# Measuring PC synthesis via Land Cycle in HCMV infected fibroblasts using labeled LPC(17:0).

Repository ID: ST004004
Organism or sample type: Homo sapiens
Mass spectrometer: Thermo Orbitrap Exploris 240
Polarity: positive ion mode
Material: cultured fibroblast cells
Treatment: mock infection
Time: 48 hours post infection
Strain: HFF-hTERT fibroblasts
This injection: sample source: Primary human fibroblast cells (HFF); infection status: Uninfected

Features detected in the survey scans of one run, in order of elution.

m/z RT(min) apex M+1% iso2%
423.0476 2.88 8.4e4 - -
952.2287 2.88 5.6e4 - -
498.3785 2.88 5.1e4 - -
332.3312 2.89 2.8e5 - -
871.3000 2.89 2.3e5 - -
1424.3660 2.89 1.6e5 44 -
769.1771 2.89 1.4e5 - -
274.0943 2.89 1.0e5 - -
725.0628 2.89 8.8e4 - -
295.2264 2.89 6.1e4 - -
254.2478 2.89 5.8e4 - -
323.1854 2.89 5.7e4 - -
743.2139 2.89 5.1e4 - -
813.2084 2.90 1.0e5 - -
817.2210 2.90 8.6e4 - -
395.7980 2.90 7.9e4 - -
236.1726 2.91 6.7e4 - -
219.1744 2.91 5.4e4 - -
1071.2535 2.92 7.3e4 79 -
268.2635 2.94 5.7e4 - -
387.2848 2.97 5.2e4 - -
835.2382 2.98 6.7e4 - -
473.3271 2.98 6.6e4 - -
839.2349 2.98 5.8e4 - -
538.1624 2.98 5.6e4 - -
315.1955 2.99 1.3e5 - -
279.2319 2.99 8.7e4 - -
346.1883 3.00 9.3e4 - -
251.1431 3.00 7.5e4 - -
446.3054 3.00 5.8e4 - -
817.7231 3.01 9.5e4 - -
885.5970 3.01 5.5e4 - -
840.5681 3.02 1.0e5 61 -
357.1472 3.04 7.1e4 - -
797.5455 3.07 8.3e4 - -
345.1849 3.08 3.2e5 - -
486.2124 3.08 3.0e5 27 -
462.3426 3.08 2.3e5 - -
259.1540 3.09 2.7e5 - -
200.2009 3.09 1.8e5 - -
491.1677 3.10 6.0e4 - -
383.2042 3.11 7.0e5 23 -
708.4897 3.11 3.3e5 47 13
752.5160 3.11 2.7e5 41 16
796.5421 3.11 1.7e5 - -
1106.3651 3.11 1.3e5 - -
469.1858 3.11 1.2e5 37 -
417.3364 3.12 9.3e4 - -
429.3010 3.12 6.2e4 - -
463.3460 3.12 5.6e4 - -
664.4633 3.13 3.5e5 42 -
1027.2266 3.14 4.1e5 - -
849.1173 3.15 1.9e5 - -
1107.3683 3.16 8.8e4 - -
1025.2811 3.19 1.1e5 - -
848.6306 3.20 1.2e5 55 -
850.1203 3.20 8.5e4 - -
720.3018 3.20 5.4e4 - -
282.2791 3.21 8.1e4 - -
641.1631 3.22 1.6e5 49 13
620.4370 3.24 4.1e5 39 9
448.3269 3.24 7.4e4 - -
433.3322 3.25 5.9e4 46 -
619.1808 3.27 9.3e4 43 -
576.4108 3.28 3.7e5 33 -
468.3085 3.28 8.3e4 33 -
371.1628 3.29 7.4e4 - -
399.2508 3.31 2.9e5 21 -
532.3845 3.31 2.8e5 32 -
444.3321 3.41 7.7e4 32 -
400.3058 3.48 7.6e4 29 -
356.2796 3.49 6.4e4 - -
1258.3402 3.51 6.0e4 - -
334.2508 3.52 7.3e4 - -
876.1359 3.53 9.6e4 - -
807.1324 3.57 2.2e5 - -
488.3583 3.58 1.3e5 - -
770.1797 3.58 7.9e4 - -
277.2161 3.58 5.1e4 - -
851.1161 3.60 6.6e4 44 -
872.3043 3.60 5.7e4 - -
877.1394 3.61 5.2e4 - -
870.2970 3.62 4.0e5 - -
769.1753 3.62 1.4e5 - -
808.1359 3.62 9.7e4 38 -
853.1290 3.62 9.4e4 - -
906.6732 3.62 6.4e4 52 -
859.1462 3.63 1.2e5 - -
513.8426 3.64 5.7e4 - -
1215.3167 3.72 3.0e5 50 -
913.7439 3.72 5.5e4 - -
298.2741 3.73 4.4e5 21 -
913.2428 3.79 5.7e4 - -
1214.3131 3.81 4.3e5 - -
399.3947 3.85 1.6e5 - -
281.2668 3.89 1.7e5 - -
263.2369 3.97 1.9e5 - -
329.1596 3.97 1.4e5 - -
320.2560 3.98 1.3e5 22 -
404.2361 3.98 1.1e5 - -
921.1161 3.98 6.4e4 - -
891.2295 3.99 6.5e4 - -
245.2264 4.00 6.0e4 - -
330.3367 4.02 5.3e4 - -
860.1491 4.05 6.2e4 - -
302.3053 4.06 1.1e5 22 -
891.7314 4.08 5.9e4 - -
495.3277 4.10 6.9e4 - -
1219.2691 4.12 1.1e5 68 34
425.2147 4.13 2.9e5 28 -
403.2328 4.14 4.2e5 - -
1062.3392 4.14 2.8e5 - -
871.3002 4.14 2.6e5 - -
494.3242 4.14 2.2e5 - -
856.2815 4.14 8.4e4 - -
1009.7652 4.14 7.8e4 - -
678.4788 4.14 6.3e4 - -
892.2325 4.14 5.8e4 - -
1048.3235 4.14 5.8e4 89 -
634.4524 4.14 5.3e4 - -
546.4000 4.14 5.1e4 - -
1068.1790 4.15 1.0e5 - -
961.2213 4.15 5.6e4 58 -
504.3532 4.16 1.5e5 - -
987.2501 4.16 8.9e4 - -
590.4263 4.16 5.9e4 - -
284.3312 4.16 5.6e4 - -
1041.1590 4.17 1.3e5 60 40
1045.1714 4.17 9.8e4 55 -
522.3190 4.17 8.0e4 - -
1064.3471 4.17 7.5e4 - -
679.2581 4.17 5.4e4 - -
999.1739 4.18 1.7e5 - -
1051.1877 4.18 1.1e5 66 30
558.4209 4.18 6.6e4 - -
491.3739 4.18 5.6e4 - -
1009.2629 4.19 7.1e4 75 -
1113.1584 4.19 5.3e4 60 -
1063.3422 4.20 1.9e5 - -
1069.1817 4.20 6.2e4 - -
526.2930 4.21 1.6e5 - -
385.1785 4.21 7.7e4 - -
987.7513 4.23 1.1e5 63 -
402.3579 4.23 7.2e4 - -
482.3241 4.23 6.7e4 - -
332.2352 4.24 7.2e4 - -
385.2738 4.25 6.5e4 - -
520.3951 4.25 5.8e4 - -
712.1952 4.25 5.3e4 - -
544.3398 4.26 1.3e5 35 -
524.2747 4.26 9.7e4 - -
548.2747 4.26 5.8e4 - -
527.2963 4.26 5.5e4 - -
829.2535 4.27 1.4e5 - -
833.2051 4.27 1.2e5 - -
1174.2997 4.27 9.9e4 - -
503.2962 4.27 8.0e4 - -
1000.1778 4.27 7.8e4 - -
1192.2206 4.27 6.5e4 - -
1407.3592 4.28 3.9e5 - -
572.3348 4.28 1.9e5 - -
1255.3852 4.28 1.1e5 - -
1233.2021 4.28 9.2e4 - -
361.2739 4.28 7.4e4 - -
1412.3155 4.28 7.0e4 - -
1260.2206 4.28 6.8e4 - -
732.5471 4.28 5.7e4 - -
712.6968 4.28 5.6e4 - -
1244.2334 4.28 5.3e4 - -
372.3473 4.29 7.6e4 - -
616.4631 4.29 6.5e4 - -
229.2355 4.30 2.0e5 - -
360.3625 4.30 1.6e5 - -
1191.2160 4.30 7.5e4 - -
479.3196 4.30 5.7e4 - -
1406.3556 4.31 4.3e5 - -
1408.3620 4.31 1.9e5 44 -
513.3712 4.31 1.9e5 - -
372.1594 4.31 1.3e5 - -
1254.3807 4.31 1.1e5 - -
1411.3109 4.31 8.4e4 - -
688.5208 4.31 7.5e4 - -
389.2688 4.31 6.9e4 - -
312.1828 4.31 6.5e4 - -
1234.2042 4.31 6.0e4 - -
1105.2845 4.31 5.6e4 116 -
1064.3167 4.31 5.4e4 - -
502.2929 4.32 2.3e5 - -
466.2928 4.32 9.1e4 - -
1237.2135 4.32 8.7e4 - -
644.4946 4.32 8.1e4 - -
281.2475 4.32 7.3e4 - -
254.2479 4.32 6.1e4 - -
265.2526 4.32 5.1e4 - -
237.2213 4.33 5.3e4 - -
514.3745 4.34 6.1e4 - -
573.3383 4.35 6.1e4 - -
530.2878 4.36 2.9e5 - -
1083.2710 4.36 7.3e4 - -
1243.2311 4.36 5.8e4 - -
